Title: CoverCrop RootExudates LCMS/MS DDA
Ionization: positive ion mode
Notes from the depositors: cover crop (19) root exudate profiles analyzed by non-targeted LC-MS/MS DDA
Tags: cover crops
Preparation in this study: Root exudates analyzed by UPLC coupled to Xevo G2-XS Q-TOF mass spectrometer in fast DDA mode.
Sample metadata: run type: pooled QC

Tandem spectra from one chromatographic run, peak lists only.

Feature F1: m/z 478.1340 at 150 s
peakList <- data.frame(mz = c(388.157, 388.137, 325.096, 324.103, 307.085, 297.088, 283.103, 282.085, 281.089, 269.103, 260.079, 259.077, 259.062, 221.093),
  intensity = c(14, 14, 100, 21, 17, 14, 12, 18, 19, 14, 25, 96, 14, 11))

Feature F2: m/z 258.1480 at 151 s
peakList <- data.frame(mz = c(213.068, 185.077, 178.123, 156.086, 147.091, 115.091, 114.096, 114.089, 110.066, 100.083, 97.065, 96.081, 93.077, 69.072),
  intensity = c(19, 10, 9, 9, 8, 7, 100, 97, 6, 8, 11, 26, 7, 8))

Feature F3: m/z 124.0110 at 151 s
peakList <- data.frame(mz = c(109.081, 107.078, 107.070, 106.072, 106.065, 96.070, 96.043, 95.061, 95.057, 94.071, 80.054, 80.048, 78.035, 77.043),
  intensity = c(18, 29, 22, 11, 17, 34, 19, 26, 12, 13, 42, 50, 100, 13))

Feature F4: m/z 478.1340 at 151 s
peakList <- data.frame(mz = c(401.134, 362.100, 326.099, 325.096, 325.084, 282.088, 281.095, 269.108, 259.111, 259.076, 259.064, 244.149, 210.091, 168.084),
  intensity = c(24, 16, 14, 100, 28, 37, 10, 10, 17, 82, 48, 8, 15, 9))

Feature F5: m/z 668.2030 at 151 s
peakList <- data.frame(mz = c(608.198, 590.179, 564.203, 446.129, 429.118, 428.122, 410.105, 384.130, 366.121, 362.098, 325.093, 318.114, 307.084, 259.072),
  intensity = c(36, 32, 41, 34, 19, 100, 52, 35, 17, 78, 85, 21, 15, 37))

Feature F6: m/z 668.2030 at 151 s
peakList <- data.frame(mz = c(608.190, 590.178, 446.129, 428.119, 410.112, 402.146, 384.135, 384.122, 362.103, 362.088, 326.100, 325.095, 282.093, 259.075),
  intensity = c(49, 52, 41, 100, 69, 43, 25, 29, 62, 28, 33, 82, 34, 53))

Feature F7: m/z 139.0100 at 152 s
peakList <- data.frame(mz = c(124.107, 123.102, 123.090, 121.027, 113.037, 97.078, 96.068, 95.058, 95.045, 93.032, 80.977, 80.973, 77.040, 65.040),
  intensity = c(13, 31, 64, 12, 15, 11, 100, 32, 9, 21, 12, 18, 45, 22))

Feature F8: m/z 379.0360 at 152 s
peakList <- data.frame(mz = c(319.072, 269.111, 241.183, 234.029, 233.028, 225.046, 206.032, 169.031, 148.045, 147.052, 147.043, 130.102, 120.088, 113.026),
  intensity = c(9, 9, 10, 9, 100, 11, 7, 18, 6, 32, 26, 8, 6, 7))

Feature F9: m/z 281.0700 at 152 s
peakList <- data.frame(mz = c(225.114, 223.123, 206.001, 162.050, 162.040, 148.076, 137.070, 136.062, 130.066, 120.083, 119.037, 111.987, 95.023, 91.055),
  intensity = c(4, 4, 10, 10, 34, 4, 8, 100, 9, 25, 11, 5, 4, 5))

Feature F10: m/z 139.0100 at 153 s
peakList <- data.frame(mz = c(124.102, 124.097, 123.092, 121.030, 113.042, 98.961, 96.070, 95.055, 93.037, 81.053, 81.048, 81.042, 77.048, 77.038),
  intensity = c(9, 14, 36, 62, 11, 8, 100, 16, 39, 13, 17, 11, 9, 43))

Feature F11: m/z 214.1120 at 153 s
peakList <- data.frame(mz = c(174.063, 169.079, 168.085, 156.102, 154.077, 154.050, 130.067, 116.051, 115.054, 114.055, 111.055, 96.046, 96.042, 74.023),
  intensity = c(9, 100, 10, 13, 13, 9, 14, 10, 18, 36, 11, 26, 15, 15))

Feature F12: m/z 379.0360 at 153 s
peakList <- data.frame(mz = c(361.199, 361.155, 344.133, 257.099, 236.169, 233.027, 215.011, 174.054, 169.032, 169.016, 158.998, 147.048, 147.039, 119.051),
  intensity = c(6, 9, 9, 7, 9, 100, 6, 6, 19, 7, 6, 39, 29, 8))

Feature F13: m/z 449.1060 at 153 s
peakList <- data.frame(mz = c(360.013, 347.101, 346.106, 298.085, 291.122, 285.086, 267.079, 256.073, 255.078, 208.042, 203.083, 189.096, 174.059, 97.029),
  intensity = c(6, 6, 100, 7, 6, 8, 26, 18, 38, 7, 5, 9, 7, 5))

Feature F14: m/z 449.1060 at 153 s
peakList <- data.frame(mz = c(346.120, 346.102, 328.099, 308.118, 268.085, 267.068, 259.107, 256.067, 255.089, 255.075, 230.076, 185.073, 183.089, 130.054),
  intensity = c(21, 100, 8, 8, 9, 8, 8, 8, 19, 44, 8, 10, 8, 8))

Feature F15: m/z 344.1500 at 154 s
peakList <- data.frame(mz = c(327.120, 255.171, 210.135, 201.122, 194.113, 182.086, 155.131, 128.053, 123.080, 116.071, 112.115, 112.110, 110.073, 100.114),
  intensity = c(36, 16, 21, 17, 17, 18, 29, 17, 100, 21, 18, 16, 18, 21))

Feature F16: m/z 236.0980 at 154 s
peakList <- data.frame(mz = c(218.132, 177.108, 160.117, 154.053, 148.082, 136.041, 124.118, 124.047, 122.094, 121.063, 120.089, 120.083, 118.069, 108.044),
  intensity = c(11, 12, 12, 100, 11, 14, 11, 13, 15, 12, 18, 33, 14, 21))

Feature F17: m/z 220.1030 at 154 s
peakList <- data.frame(mz = c(202.125, 178.119, 174.128, 164.113, 160.113, 159.106, 158.099, 146.096, 145.087, 138.057, 136.064, 110.060, 93.060, 92.052),
  intensity = c(15, 16, 88, 12, 57, 49, 16, 15, 16, 100, 11, 11, 20, 11))

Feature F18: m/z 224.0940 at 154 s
peakList <- data.frame(mz = c(164.070, 160.113, 147.096, 142.087, 131.079, 128.060, 124.087, 123.015, 118.065, 107.054, 105.069, 103.052, 96.936, 91.055),
  intensity = c(25, 77, 25, 34, 25, 24, 22, 22, 37, 22, 100, 25, 22, 81))

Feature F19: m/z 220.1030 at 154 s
peakList <- data.frame(mz = c(202.118, 178.124, 175.130, 174.130, 161.086, 160.113, 159.106, 158.097, 147.109, 146.098, 145.088, 138.055, 120.045, 93.058),
  intensity = c(11, 24, 16, 80, 12, 33, 40, 18, 11, 23, 29, 100, 19, 19))

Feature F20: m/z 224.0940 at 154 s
peakList <- data.frame(mz = c(178.121, 177.060, 160.113, 160.080, 134.097, 121.092, 120.082, 118.067, 105.071, 103.056, 97.971, 91.057, 91.051, 82.068),
  intensity = c(18, 12, 100, 12, 9, 10, 11, 22, 50, 40, 12, 30, 14, 14))

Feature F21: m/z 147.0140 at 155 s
peakList <- data.frame(mz = c(119.058, 119.048, 101.040, 92.057, 91.055, 75.023, 65.044, 65.039),
  intensity = c(3, 11, 4, 5, 100, 3, 4, 19))

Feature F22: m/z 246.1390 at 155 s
peakList <- data.frame(mz = c(229.165, 228.161, 210.150, 168.147, 147.089, 146.080, 128.077, 128.069, 112.113, 99.048, 99.043, 85.031, 83.092, 83.086),
  intensity = c(9, 100, 3, 4, 3, 14, 9, 4, 5, 13, 21, 3, 4, 4))

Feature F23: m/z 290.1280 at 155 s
peakList <- data.frame(mz = c(273.150, 272.149, 254.139, 190.080, 190.068, 185.068, 173.072, 172.062, 128.071, 126.054, 112.046, 111.045, 96.050, 96.043),
  intensity = c(12, 76, 46, 6, 11, 7, 14, 100, 75, 8, 5, 58, 19, 20))

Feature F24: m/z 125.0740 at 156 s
peakList <- data.frame(mz = c(109.084, 109.077, 109.071, 98.062, 97.072, 96.069, 95.061, 93.056, 83.064, 83.057, 81.044, 79.053, 77.040, 68.056),
  intensity = c(5, 5, 9, 5, 5, 91, 100, 6, 20, 5, 14, 6, 5, 3))

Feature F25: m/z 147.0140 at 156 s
peakList <- data.frame(mz = c(119.054, 119.048, 101.040, 92.056, 91.055, 77.040, 65.039),
  intensity = c(5, 11, 5, 2, 100, 3, 16))

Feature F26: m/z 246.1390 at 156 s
peakList <- data.frame(mz = c(229.174, 229.161, 228.161, 146.091, 146.080, 136.108, 128.077, 128.069, 112.110, 104.108, 99.044, 83.085, 72.050, 72.043),
  intensity = c(5, 11, 100, 3, 21, 3, 10, 6, 6, 5, 32, 3, 4, 4))

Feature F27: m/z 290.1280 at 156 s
peakList <- data.frame(mz = c(273.156, 272.151, 254.153, 254.139, 190.070, 173.063, 172.061, 159.090, 128.072, 126.055, 112.042, 111.045, 96.051, 96.045),
  intensity = c(7, 100, 7, 33, 13, 9, 94, 11, 82, 10, 9, 76, 8, 34))

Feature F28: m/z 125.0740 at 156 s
peakList <- data.frame(mz = c(109.088, 109.076, 98.060, 97.073, 96.069, 95.061, 95.054, 83.066, 83.059, 83.055, 81.050, 81.043, 80.053, 68.047),
  intensity = c(4, 23, 4, 13, 100, 78, 16, 4, 13, 6, 6, 4, 5, 4))

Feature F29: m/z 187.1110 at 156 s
peakList <- data.frame(mz = c(170.065, 170.057, 145.131, 143.079, 142.066, 140.060, 140.052, 130.071, 128.112, 128.106, 116.050, 115.058, 115.051, 86.097),
  intensity = c(24, 15, 9, 9, 96, 13, 23, 12, 19, 9, 37, 100, 76, 71))

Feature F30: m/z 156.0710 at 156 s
peakList <- data.frame(mz = c(156.072, 143.070, 130.074, 130.065, 129.078, 129.005, 128.055, 127.053, 112.030, 111.044, 110.072, 103.058, 73.941, 71.053),
  intensity = c(18, 7, 21, 100, 26, 9, 10, 15, 7, 13, 9, 14, 9, 10))

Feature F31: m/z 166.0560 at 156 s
peakList <- data.frame(mz = c(148.076, 147.068, 140.047, 139.054, 124.077, 124.045, 123.061, 122.064, 120.089, 120.081, 91.056, 84.962, 77.038, 67.061),
  intensity = c(100, 7, 5, 5, 24, 5, 6, 6, 5, 11, 10, 28, 8, 9))

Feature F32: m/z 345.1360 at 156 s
peakList <- data.frame(mz = c(327.172, 327.159, 282.092, 267.083, 255.080, 232.109, 194.116, 160.063, 159.087, 147.058, 126.054, 123.081, 104.106, 86.104),
  intensity = c(14, 13, 19, 12, 20, 13, 37, 16, 18, 12, 15, 100, 23, 13))

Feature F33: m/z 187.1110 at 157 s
peakList <- data.frame(mz = c(170.071, 170.059, 145.131, 143.074, 142.066, 140.051, 128.114, 128.105, 116.054, 116.047, 115.055, 89.036, 86.103, 86.096),
  intensity = c(12, 20, 3, 4, 42, 12, 5, 12, 8, 11, 100, 4, 16, 45))

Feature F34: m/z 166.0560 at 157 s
peakList <- data.frame(mz = c(151.065, 149.083, 148.087, 148.076, 140.061, 140.047, 139.093, 124.079, 122.061, 121.042, 93.072, 92.061, 91.053, 84.960),
  intensity = c(5, 19, 20, 100, 7, 7, 5, 26, 7, 5, 5, 7, 10, 52))

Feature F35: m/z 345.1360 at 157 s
peakList <- data.frame(mz = c(273.101, 241.056, 239.080, 227.078, 214.100, 212.090, 197.070, 194.120, 171.104, 171.090, 154.080, 154.065, 123.080, 121.106),
  intensity = c(22, 36, 45, 32, 36, 23, 58, 77, 26, 31, 25, 26, 100, 23))

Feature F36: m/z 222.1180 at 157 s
peakList <- data.frame(mz = c(204.147, 204.138, 164.108, 163.131, 162.129, 161.126, 161.116, 160.118, 160.107, 147.105, 146.097, 122.092, 121.097, 121.088),
  intensity = c(4, 9, 23, 11, 100, 5, 5, 13, 13, 6, 8, 5, 6, 19))

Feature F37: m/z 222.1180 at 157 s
peakList <- data.frame(mz = c(204.137, 186.137, 176.103, 164.117, 164.107, 163.131, 162.129, 161.126, 161.114, 160.112, 146.100, 122.101, 121.089, 120.084),
  intensity = c(8, 2, 3, 4, 18, 9, 100, 3, 4, 26, 10, 3, 15, 8))

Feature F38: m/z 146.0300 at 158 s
peakList <- data.frame(mz = c(131.081, 131.071, 130.064, 128.057, 128.047, 119.067, 118.066, 117.058, 104.052, 104.046, 94.067, 91.054, 77.039, 65.039),
  intensity = c(5, 7, 5, 21, 27, 6, 46, 38, 19, 10, 6, 100, 42, 5))

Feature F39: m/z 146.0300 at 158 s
peakList <- data.frame(mz = c(131.078, 130.066, 128.056, 128.049, 119.051, 118.065, 117.058, 105.039, 104.050, 101.040, 92.060, 91.055, 77.040, 65.041),
  intensity = c(5, 10, 11, 37, 6, 38, 44, 4, 23, 10, 5, 100, 55, 12))

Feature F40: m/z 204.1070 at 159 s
peakList <- data.frame(mz = c(189.105, 163.134, 163.125, 162.128, 161.126, 161.116, 160.112, 147.104, 146.096, 145.090, 132.080, 121.095, 121.089, 120.081),
  intensity = c(4, 14, 5, 100, 4, 7, 78, 14, 28, 4, 4, 8, 7, 6))

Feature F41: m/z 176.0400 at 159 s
peakList <- data.frame(mz = c(158.071, 158.062, 134.064, 133.094, 131.069, 131.061, 130.066, 128.048, 107.065, 105.037, 103.056, 96.967, 77.044, 77.040),
  intensity = c(21, 61, 6, 8, 10, 6, 100, 7, 14, 14, 20, 4, 9, 4))

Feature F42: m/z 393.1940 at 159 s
peakList <- data.frame(mz = c(357.202, 339.196, 310.189, 309.181, 257.051, 230.139, 212.132, 196.142, 196.130, 196.106, 186.104, 164.105, 96.046, 86.097),
  intensity = c(19, 15, 13, 100, 9, 29, 27, 10, 15, 9, 17, 45, 9, 9))

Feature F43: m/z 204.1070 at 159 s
peakList <- data.frame(mz = c(163.132, 163.123, 162.127, 161.113, 160.113, 147.103, 146.098, 145.090, 143.079, 134.094, 122.113, 121.099, 121.089, 120.078),
  intensity = c(4, 3, 100, 6, 69, 9, 32, 6, 4, 3, 4, 3, 18, 4))

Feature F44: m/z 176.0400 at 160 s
peakList <- data.frame(mz = c(159.096, 159.068, 158.061, 147.090, 131.067, 130.068, 129.053, 103.061, 103.054, 94.069, 93.082, 89.036, 77.045, 77.037),
  intensity = c(5, 7, 81, 7, 13, 100, 5, 11, 15, 5, 10, 5, 9, 13))

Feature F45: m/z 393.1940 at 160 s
peakList <- data.frame(mz = c(357.200, 339.189, 310.186, 309.182, 263.180, 231.168, 231.141, 230.133, 212.130, 196.139, 196.130, 196.096, 164.106, 86.096),
  intensity = c(8, 9, 16, 100, 10, 11, 9, 10, 12, 13, 8, 13, 35, 9))

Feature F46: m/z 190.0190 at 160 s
peakList <- data.frame(mz = c(175.101, 149.118, 148.115, 145.049, 144.045, 126.015, 118.072, 117.062, 117.055, 116.053, 116.046, 115.054, 105.073, 89.039),
  intensity = c(4, 5, 3, 8, 100, 5, 6, 6, 3, 24, 12, 4, 3, 5))

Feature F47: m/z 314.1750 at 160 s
peakList <- data.frame(mz = c(314.177, 278.066, 273.098, 253.082, 252.081, 170.068, 157.071, 139.086, 134.107, 115.041, 112.122, 112.114, 95.011, 84.080),
  intensity = c(15, 27, 14, 14, 42, 16, 14, 16, 24, 13, 26, 100, 24, 13))

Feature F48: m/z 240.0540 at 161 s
peakList <- data.frame(mz = c(225.091, 213.073, 191.085, 158.085, 157.073, 137.079, 136.120, 124.021, 123.094, 110.104, 105.073, 100.080, 96.083, 95.066),
  intensity = c(12, 12, 13, 11, 14, 21, 14, 11, 100, 15, 15, 16, 11, 14))

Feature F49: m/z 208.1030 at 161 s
peakList <- data.frame(mz = c(181.079, 178.125, 172.118, 162.125, 148.111, 133.076, 127.052, 122.094, 121.086, 120.079, 116.059, 110.058, 107.073, 84.961),
  intensity = c(24, 24, 23, 92, 43, 24, 36, 28, 26, 26, 25, 20, 38, 100))

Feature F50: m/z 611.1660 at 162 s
peakList <- data.frame(mz = c(450.133, 449.131, 431.138, 431.119, 405.150, 405.134, 363.127, 348.118, 347.119, 347.104, 346.104, 328.090, 298.080, 255.081),
  intensity = c(16, 100, 3, 7, 5, 2, 5, 2, 3, 7, 84, 2, 3, 6))

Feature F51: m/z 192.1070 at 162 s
peakList <- data.frame(mz = c(177.126, 174.130, 158.098, 149.119, 148.116, 147.092, 146.078, 145.089, 135.103, 135.096, 134.103, 134.095, 121.091, 91.052),
  intensity = c(10, 14, 9, 13, 15, 27, 9, 10, 20, 14, 39, 100, 20, 9))

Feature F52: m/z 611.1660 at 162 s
peakList <- data.frame(mz = c(450.139, 449.131, 431.122, 431.097, 405.143, 363.133, 347.117, 347.103, 346.104, 314.119, 310.087, 310.074, 280.070, 255.083),
  intensity = c(21, 100, 13, 4, 5, 6, 10, 8, 75, 3, 5, 2, 3, 4))

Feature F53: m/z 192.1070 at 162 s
peakList <- data.frame(mz = c(160.109, 159.104, 147.087, 146.099, 145.088, 136.075, 135.101, 134.098, 134.060, 121.088, 107.074, 106.068, 105.077, 93.045),
  intensity = c(11, 11, 12, 7, 13, 8, 28, 100, 10, 29, 9, 13, 9, 7))

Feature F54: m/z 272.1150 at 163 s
peakList <- data.frame(mz = c(254.138, 215.053, 195.113, 173.062, 172.062, 137.107, 134.096, 129.022, 128.071, 126.058, 111.045, 99.043, 96.045, 83.089),
  intensity = c(13, 6, 14, 5, 34, 5, 10, 8, 55, 15, 100, 9, 41, 9))

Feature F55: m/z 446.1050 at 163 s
peakList <- data.frame(mz = c(343.127, 326.098, 325.093, 307.080, 297.118, 296.116, 283.081, 282.086, 264.077, 260.075, 259.073, 255.076, 241.072, 173.022),
  intensity = c(5, 12, 47, 8, 6, 8, 11, 27, 6, 11, 100, 6, 7, 4))

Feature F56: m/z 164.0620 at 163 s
peakList <- data.frame(mz = c(149.076, 148.067, 136.098, 122.060, 121.052, 120.049, 120.039, 119.057, 119.047, 118.048, 96.059, 93.032, 91.055, 77.037),
  intensity = c(12, 10, 8, 29, 52, 32, 14, 15, 32, 12, 9, 10, 100, 7))

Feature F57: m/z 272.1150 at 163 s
peakList <- data.frame(mz = c(254.137, 195.119, 195.110, 183.099, 178.128, 172.060, 128.072, 126.056, 112.050, 111.045, 99.044, 96.046, 74.026, 55.054),
  intensity = c(12, 11, 9, 5, 7, 33, 64, 17, 9, 100, 8, 33, 6, 6))

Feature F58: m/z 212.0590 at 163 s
peakList <- data.frame(mz = c(195.057, 171.049, 167.060, 158.060, 154.056, 151.089, 130.857, 109.099, 107.086, 106.069, 97.039, 82.069, 81.070, 67.060),
  intensity = c(100, 26, 77, 15, 28, 16, 16, 25, 17, 14, 39, 17, 18, 14))

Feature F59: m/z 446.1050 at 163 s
peakList <- data.frame(mz = c(387.174, 378.034, 329.049, 326.102, 325.095, 307.093, 296.073, 283.078, 282.086, 281.107, 272.108, 271.137, 259.073, 254.090),
  intensity = c(6, 6, 6, 7, 76, 11, 6, 12, 41, 8, 9, 9, 100, 12))

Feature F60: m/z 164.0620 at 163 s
peakList <- data.frame(mz = c(162.084, 149.066, 148.060, 147.048, 122.059, 121.056, 121.049, 120.045, 119.054, 119.047, 94.041, 93.040, 91.061, 91.055),
  intensity = c(13, 15, 16, 17, 12, 37, 27, 100, 22, 25, 24, 10, 16, 44))
